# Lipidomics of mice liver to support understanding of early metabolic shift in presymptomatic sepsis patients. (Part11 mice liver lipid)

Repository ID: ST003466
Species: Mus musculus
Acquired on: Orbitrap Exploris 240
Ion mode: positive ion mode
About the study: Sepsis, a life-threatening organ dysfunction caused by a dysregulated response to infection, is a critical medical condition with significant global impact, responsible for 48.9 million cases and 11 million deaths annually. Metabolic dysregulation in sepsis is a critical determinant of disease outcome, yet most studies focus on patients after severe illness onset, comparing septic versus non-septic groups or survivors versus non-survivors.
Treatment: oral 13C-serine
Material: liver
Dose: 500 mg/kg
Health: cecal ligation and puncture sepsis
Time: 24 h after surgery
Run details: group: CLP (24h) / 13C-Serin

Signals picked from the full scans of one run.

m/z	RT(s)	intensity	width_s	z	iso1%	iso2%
596.223	249	2.4e8	4	1	55	37
519.139	249	3.2e7	4	1	47	32
762.180	261	5.6e7	7	1	70	57
790.211	262	9.1e6	7	1	73	59
552.197	267	5.2e7	5	1	52	34
371.101	267	9.2e6	5	1	31	18
612.163	273	1.7e8	5	1	58	42
595.137	273	8.3e6	5	1	58	40
640.195	273	5.2e6	4	1	52	40
552.197	282	2.3e7	4	1	54	31
804.264	284	1.2e8	6	1	73	61
799.160	284	1.1e7	7	-	-	-
797.161	284	1.7e7	8	-	-	-
819.281	284	1.6e7	6	-	-	-
781.186	284	1.1e7	6	1	66	59
445.120	284	9.9e6	6	-	-	-
299.062	284	9.3e6	6	1	18	18
778.156	284	9.0e6	6	-	-	-
821.280	284	6.0e6	7	1	63	-
446.121	284	4.9e6	6	-	-	-
790.247	284	4.8e6	6	1	68	46
776.232	285	2.4e9	6	1	73	60
202.078	285	4.5e7	4	1	11	-
832.295	285	3.8e7	6	1	76	62
741.195	285	3.2e7	6	-	-	-
742.196	285	2.6e7	5	1	75	39
371.101	285	1.5e7	4	1	25	23
355.070	285	9.9e6	5	1	33	-
778.325	285	9.9e6	5	1	37	-
203.086	285	9.4e6	4	-	-	-
803.245	285	6.3e6	5	-	-	-
429.089	285	6.0e6	5	1	37	-
359.028	285	5.6e6	5	1	33	-
389.112	285	4.4e6	4	-	-	-
800.161	286	6.4e6	6	1	44	-
223.063	286	4.5e6	4	-	-	-
798.162	286	1.3e7	7	-	-	-
820.280	286	1.1e7	6	-	-	-
809.262	286	5.5e6	7	1	43	-
818.280	287	1.9e7	7	-	-	-
